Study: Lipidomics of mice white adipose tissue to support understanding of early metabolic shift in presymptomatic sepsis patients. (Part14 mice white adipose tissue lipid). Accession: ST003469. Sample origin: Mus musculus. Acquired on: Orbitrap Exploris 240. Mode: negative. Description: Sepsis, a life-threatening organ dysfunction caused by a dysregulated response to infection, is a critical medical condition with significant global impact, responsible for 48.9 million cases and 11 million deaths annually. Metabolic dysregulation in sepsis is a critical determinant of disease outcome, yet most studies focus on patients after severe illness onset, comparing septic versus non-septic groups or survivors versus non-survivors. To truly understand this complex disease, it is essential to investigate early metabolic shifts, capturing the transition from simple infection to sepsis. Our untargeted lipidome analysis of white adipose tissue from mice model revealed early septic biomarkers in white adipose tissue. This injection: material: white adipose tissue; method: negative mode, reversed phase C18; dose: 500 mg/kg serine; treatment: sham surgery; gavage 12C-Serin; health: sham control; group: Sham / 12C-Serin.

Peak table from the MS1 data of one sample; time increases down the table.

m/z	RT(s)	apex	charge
837.052	382	9.0e4	-
831.043	383	4.3e5	1
773.068	383	2.3e5	1
832.120	383	2.3e5	-
225.897	383	2.0e5	-
742.154	383	1.8e5	1
841.071	383	1.8e5	-
842.072	383	1.6e5	1
294.885	383	1.2e5	-
842.147	383	1.1e5	-
855.131	383	1.1e5	-
845.085	383	1.0e5	-
809.089	383	8.7e4	-
944.020	383	5.6e5	1
942.022	383	4.2e5	1
727.107	383	3.1e5	-
844.013	383	2.4e5	1
888.051	383	1.9e5	-
894.547	383	1.1e5	-
853.134	383	1.1e5	-
768.188	383	9.0e4	-
817.157	384	6.7e5	1
893.156	384	3.0e5	1
1030.046	384	1.9e5	1
1028.048	384	1.9e5	-
1018.020	384	1.5e5	1
232.764	384	9.1e4	-
952.051	385	7.2e5	1
933.126	385	3.8e5	1
728.108	385	2.6e5	-
964.076	385	2.1e5	1
880.153	385	1.5e5	1
1009.136	385	1.0e5	-
343.995	385	9.9e4	-
954.048	385	8.0e5	1
753.541	385	1.2e5	-
231.871	385	9.3e4	-
219.845	386	6.7e5	-
221.025	386	2.3e5	-
303.939	386	1.9e5	-
493.242	386	1.7e5	-
1029.049	386	1.3e5	-
239.903	386	1.1e5	-
221.842	387	4.4e5	-
219.892	387	1.6e5	-
257.819	387	1.5e5	-
261.892	388	1.8e5	-
255.822	388	1.6e5	-
205.840	389	5.7e5	-
209.834	389	1.9e5	-
263.889	389	1.2e5	-
492.108	389	9.4e4	-
712.492	389	4.8e5	1
305.936	389	1.1e5	-
207.837	390	5.8e5	-
217.866	390	2.3e5	-
221.889	390	1.4e5	-
788.073	390	1.2e5	1
215.868	391	3.7e5	-
229.920	391	2.5e5	-
780.042	391	2.5e5	1
341.049	391	2.3e5	1
778.045	391	2.2e5	1
239.949	391	1.8e5	-
231.917	391	1.7e5	-
313.968	391	1.1e5	-
299.002	391	1.6e5	-
769.148	391	1.5e5	-
308.908	391	1.1e5	-
229.874	392	1.6e5	-
489.829	392	1.3e5	-
218.817	393	9.7e4	-
248.900	393	1.4e5	-
864.163	394	2.3e5	-
663.108	395	2.3e5	-
842.147	395	7.1e5	-
832.119	395	6.7e5	-
827.100	395	5.1e5	-
771.146	395	4.9e5	-
783.099	395	3.4e5	-
871.046	395	3.2e5	-
890.050	395	2.5e5	-
834.118	396	6.5e5	1
843.148	396	6.2e5	1
886.053	396	4.9e5	1
1420.262	396	4.7e5	-
522.083	396	4.2e5	-
846.011	396	4.0e5	1
201.071	396	4.0e5	-
773.144	396	3.5e5	-
844.013	396	2.6e5	1
227.496	396	2.4e5	-
743.155	396	1.5e5	-
868.048	397	7.9e5	1
1421.263	397	7.1e5	1
661.109	397	6.2e5	1
896.082	397	5.7e5	1
594.060	397	5.1e5	-
845.082	397	4.0e5	1
751.161	397	3.9e5	-
754.177	397	3.8e5	-
752.159	397	3.7e5	-
837.050	397	3.3e5	-
523.081	397	3.1e5	-
867.127	397	2.8e5	-
611.133	397	2.8e5	-
826.100	397	7.5e5	-
203.074	397	7.0e5	-
878.076	397	6.2e5	1
833.119	397	4.6e5	-
759.172	397	1.6e5	-
567.089	398	3.7e5	-
772.147	398	2.7e5	-
248.900	398	1.7e5	-
521.082	399	8.0e5	-
594.185	399	3.3e5	-
733.175	399	2.9e5	-
774.144	399	2.8e5	-
227.492	399	2.6e5	-
750.165	399	5.7e5	-
758.173	399	3.3e5	-
849.120	399	2.0e5	-
833.087	400	2.6e5	-
894.156	400	7.2e5	1
553.233	400	2.9e5	-
803.103	400	2.5e5	-
956.073	400	1.3e5	-
638.834	400	1.3e5	-
1029.052	401	1.5e5	-
555.230	402	2.4e5	-
502.860	402	1.7e5	-
893.155	402	8.1e5	-
968.101	402	1.5e5	-
804.103	402	1.5e5	-
805.103	402	1.5e5	1
966.104	402	1.5e5	-
433.871	402	9.8e4	-
569.195	403	1.9e5	1
557.222	403	1.7e5	-
491.359	403	1.7e5	-
879.214	403	1.6e5	-
544.194	403	1.2e5	1
559.218	403	1.2e5	-
976.133	403	9.5e4	1
602.222	403	9.3e4	-
590.196	404	2.0e5	1
591.329	404	1.6e5	1
954.123	404	1.6e5	1
953.121	404	1.5e5	-
547.192	405	5.6e5	-
556.217	405	5.3e5	-
558.214	405	3.3e5	-
877.125	405	1.1e5	1
600.225	406	1.1e5	1
939.161	407	3.5e5	1
1007.148	408	2.8e5	1
727.107	408	2.0e5	-
817.157	408	3.0e5	1
728.108	408	1.5e5	1
931.132	408	1.1e5	1
962.078	410	1.5e5	1
952.050	410	3.0e5	1
933.126	410	2.1e5	1
944.019	410	1.4e5	1
815.553	410	1.3e5	1
956.071	410	1.2e5	-
942.022	410	1.1e5	1
877.523	410	8.8e4	1
959.072	413	1.4e5	1
967.104	413	1.4e5	-
738.507	414	4.9e5	1
1038.078	414	1.1e5	1
1028.049	414	3.7e5	1
850.559	414	1.7e5	1
1010.134	415	1.9e5	-
1011.124	416	1.6e5	1
1030.047	416	3.9e5	1
1020.018	416	2.1e5	1
1018.021	417	1.8e5	1
1104.066	423	9.4e4	1
850.625	426	1.1e5	1
834.528	430	2.4e5	1
203.087	432	2.2e5	-
911.063	432	1.5e5	1
922.170	432	1.4e5	1
550.799	432	1.1e5	-
923.099	432	9.9e4	-
202.079	433	7.2e5	1
916.146	433	3.9e5	1
919.095	433	1.9e5	1
974.106	433	8.9e4	1
921.174	434	1.3e5	-
909.065	434	1.1e5	1
884.061	434	1.0e5	1
912.136	434	9.9e4	1
901.244	434	9.9e4	1
946.072	434	9.6e4	1
894.096	434	1.9e5	1
859.198	434	1.7e5	1
920.172	434	1.4e5	-
